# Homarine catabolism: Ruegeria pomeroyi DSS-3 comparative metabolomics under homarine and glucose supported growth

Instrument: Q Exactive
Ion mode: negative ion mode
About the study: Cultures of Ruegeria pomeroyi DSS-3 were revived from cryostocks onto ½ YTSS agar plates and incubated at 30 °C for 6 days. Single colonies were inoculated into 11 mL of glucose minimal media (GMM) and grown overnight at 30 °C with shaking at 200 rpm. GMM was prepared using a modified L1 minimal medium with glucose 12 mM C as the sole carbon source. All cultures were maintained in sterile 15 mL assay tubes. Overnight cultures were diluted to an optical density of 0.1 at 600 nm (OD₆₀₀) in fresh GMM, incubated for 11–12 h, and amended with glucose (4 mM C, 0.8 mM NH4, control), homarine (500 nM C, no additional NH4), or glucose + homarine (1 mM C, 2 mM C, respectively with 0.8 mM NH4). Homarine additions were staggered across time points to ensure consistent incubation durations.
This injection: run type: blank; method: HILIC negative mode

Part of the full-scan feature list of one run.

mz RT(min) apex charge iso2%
61.0025 4.31 8.0e4 - -
313.9310 4.31 5.7e4 - -
474.2854 4.31 4.1e4 - -
232.9243 4.34 1.5e5 - -
194.9392 4.34 1.2e5 - -
165.0772 4.34 8.4e4 - -
96.9589 4.34 5.4e4 - -
265.1574 4.34 3.9e4 - -
122.0348 4.36 3.5e5 - -
134.0349 4.36 3.2e5 - -
110.0348 4.36 2.9e5 - -
150.0663 4.36 2.9e5 - -
131.0352 4.36 2.8e5 - -
95.0238 4.36 2.7e5 - -
135.0665 4.36 2.6e5 - -
147.0666 4.36 2.6e5 - -
175.0618 4.36 2.4e5 - -
118.0399 4.36 2.3e5 - -
107.0238 4.36 2.2e5 - -
160.0619 4.36 2.2e5 - -
149.0459 4.36 2.1e5 - -
125.0345 4.36 2.1e5 - -
108.0191 4.36 2.1e5 - -
162.0663 4.36 2.0e5 - -
177.0773 4.36 2.0e5 - -
97.0395 4.36 1.9e5 - -
111.0551 4.36 1.9e5 - -
179.0566 4.36 1.9e5 - -
134.0713 4.36 1.8e5 - -
138.0662 4.36 1.8e5 - -
111.0188 4.36 1.7e5 - -
108.0555 4.36 1.6e5 - -
84.0191 4.36 1.5e5 - -
161.0459 4.36 1.4e5 - -
152.0456 4.36 1.4e5 - -
126.0298 4.36 1.3e5 - -
190.0727 4.36 1.3e5 - -
67.0289 4.36 1.3e5 - -
113.0344 4.36 1.2e5 - -
137.0345 4.36 1.2e5 - -
189.0774 4.36 1.2e5 - -
96.0555 4.36 1.1e5 - -
127.0503 4.36 1.1e5 - -
173.0823 4.36 1.1e5 - -
98.0348 4.36 1.1e5 - -
164.0456 4.36 1.0e5 - -
94.0398 4.36 9.7e4 - -
123.0665 4.36 9.3e4 - -
138.0298 4.36 9.2e4 - -
148.0618 4.36 9.2e4 - -
94.0285 4.36 8.9e4 - -
200.0937 4.36 8.1e4 - -
310.9020 4.36 7.9e4 - -
135.0553 4.36 7.2e4 - -
173.0459 4.36 7.0e4 - -
120.0192 4.36 6.8e4 - -
238.1276 4.36 5.9e4 - -
101.0344 4.36 5.3e4 - -
123.0188 4.36 5.2e4 - -
184.0620 4.36 5.0e4 - -
115.0057 4.36 5.0e4 - -
128.0091 4.36 4.7e4 - -
116.0342 4.36 3.8e4 - -
85.9984 4.36 3.5e4 - -
205.1593 4.37 2.6e5 - -
101.0232 4.39 1.2e5 - -
95.9749 4.39 5.9e4 - -
61.0359 4.40 1.1e5 - -
173.9567 4.43 1.2e5 - -
234.9320 4.43 3.6e4 - -
84.9895 4.45 3.5e4 - -
156.9956 4.47 5.5e4 - -
146.9648 4.50 8.9e4 - -
339.1998 4.50 4.5e4 - -
294.0804 4.50 4.3e4 - -
135.0666 4.51 2.7e5 - -
122.0349 4.51 2.7e5 - -
171.0668 4.51 2.2e5 - -
66.0085 4.51 2.1e5 - -
131.0353 4.51 2.1e5 - -
147.0666 4.51 2.1e5 - -
175.0618 4.51 2.0e5 - -
157.0511 4.51 1.9e5 - -
187.0619 4.51 9.7e4 - -
160.0508 4.51 9.0e4 - -
190.0729 4.51 8.6e4 - -
174.0778 4.51 7.7e4 - -
61.0151 4.51 7.5e4 - -
248.0795 4.51 6.2e4 - -
85.0394 4.51 5.5e4 - -
183.0667 4.51 5.4e4 - -
150.0299 4.51 5.1e4 - -
226.8813 4.51 4.8e4 - -
98.0348 4.51 4.7e4 - -
185.0823 4.53 7.5e4 - -
156.0558 4.53 5.1e4 - -
94.0034 4.53 3.5e4 - -
61.0032 4.56 7.0e4 - -
206.1625 4.56 5.1e4 - -
171.1018 4.56 4.2e4 - -
261.0962 4.59 2.3e5 - -
108.9951 4.59 6.1e4 - -
115.0025 4.59 6.1e4 - -
123.8597 4.59 3.7e4 - -
61.0007 4.61 2.4e5 - -
248.9731 4.67 1.2e5 - -
273.0762 4.67 7.0e4 - -
124.9829 4.67 6.1e4 - -
63.9913 4.69 2.1e5 - -
214.0801 4.69 1.7e5 - -
147.9619 4.69 1.4e5 - -
123.9042 4.69 3.5e4 - -
111.0551 4.70 2.0e5 - -
85.0282 4.70 1.7e5 - -
210.0589 4.70 1.3e5 - -
209.9485 4.70 1.1e5 - -
157.0114 4.70 5.4e4 - -
235.9532 4.72 2.3e5 - -
126.9039 4.72 8.2e4 - -
207.0657 4.72 5.0e4 - -
248.8935 4.73 5.4e4 - -
61.0006 4.75 2.6e5 - -
61.0359 4.75 1.1e5 - -
69.0081 4.75 9.0e4 - -
76.9868 4.75 8.1e4 - -
97.0395 4.76 1.5e5 - -
67.0289 4.76 9.1e4 - -
146.0237 4.76 4.2e4 - -
123.0552 4.78 3.5e5 - -
162.0664 4.78 3.0e5 - -
149.0458 4.78 3.0e5 - -
202.0729 4.78 2.9e5 - -
189.0774 4.78 2.8e5 - -
198.0779 4.78 2.5e5 - -
90.0085 4.78 2.5e5 - -
121.0396 4.78 2.3e5 - -
144.0557 4.78 2.3e5 - -
187.0618 4.78 2.2e5 - -
162.0776 4.78 2.2e5 - -
173.0459 4.78 2.1e5 - -
200.0936 4.78 2.1e5 - -
138.0662 4.78 2.0e5 - -
119.0239 4.78 1.9e5 - -
173.0824 4.78 1.8e5 - -
146.0713 4.78 1.7e5 - -
116.0242 4.78 1.7e5 - -
108.0555 4.78 1.7e5 - -
160.0619 4.78 1.6e5 - -
96.0554 4.78 1.6e5 - -
184.0621 4.78 1.5e5 - -
161.0824 4.78 1.5e5 - -
165.0772 4.78 1.4e5 - -
93.0081 4.78 1.3e5 - -
225.0890 4.78 1.3e5 - -
89.0132 4.78 1.2e5 - -
188.0927 4.78 1.2e5 - -
137.0346 4.78 1.2e5 - -
123.0188 4.78 1.1e5 - -
119.0602 4.78 8.6e4 - -
215.0682 4.78 7.1e4 - -
226.8742 4.78 5.6e4 - -
63.9994 4.79 8.3e4 - -
115.0056 4.79 4.9e4 - -
129.0546 4.79 4.0e4 - -
61.0259 4.81 5.5e4 - -
61.0165 4.83 1.3e5 - -
355.1874 4.83 5.2e4 - -
135.0495 4.83 4.8e4 - -
115.0025 4.83 3.8e4 - -
123.9012 4.86 3.5e4 - -
86.0235 4.87 2.4e5 - -
222.0475 4.87 9.4e4 - -
127.0502 4.87 6.1e4 - -
114.0297 4.87 4.6e4 - -
85.9983 4.87 3.4e4 - -
329.0851 4.89 9.4e4 - -
61.0043 4.89 6.1e4 - -
474.2859 4.89 4.8e4 - -
164.0646 4.90 1.7e5 - -
313.9309 4.90 1.3e5 - -
135.0965 4.90 1.1e5 - -
95.9749 4.90 5.8e4 - -
283.6297 4.90 4.0e4 - -
84.0272 4.92 4.7e4 - -
191.0933 4.92 3.5e4 - -
133.0396 4.93 5.7e4 - -
160.0506 4.93 4.7e4 - -
123.0665 4.93 4.2e4 - -
216.0885 4.93 4.1e4 - -
148.0698 4.93 4.1e4 - -
180.0896 4.95 1.1e5 - -
206.1625 4.95 4.2e4 - -
61.0007 4.97 2.6e5 - -
214.0812 4.97 1.2e5 - -
336.3273 4.97 1.2e5 - -
87.0188 4.98 6.6e4 - -
152.0455 4.98 5.0e4 - -
117.0180 4.98 4.7e4 - -
135.0302 4.98 4.0e4 - -
68.9945 4.98 3.9e4 - -
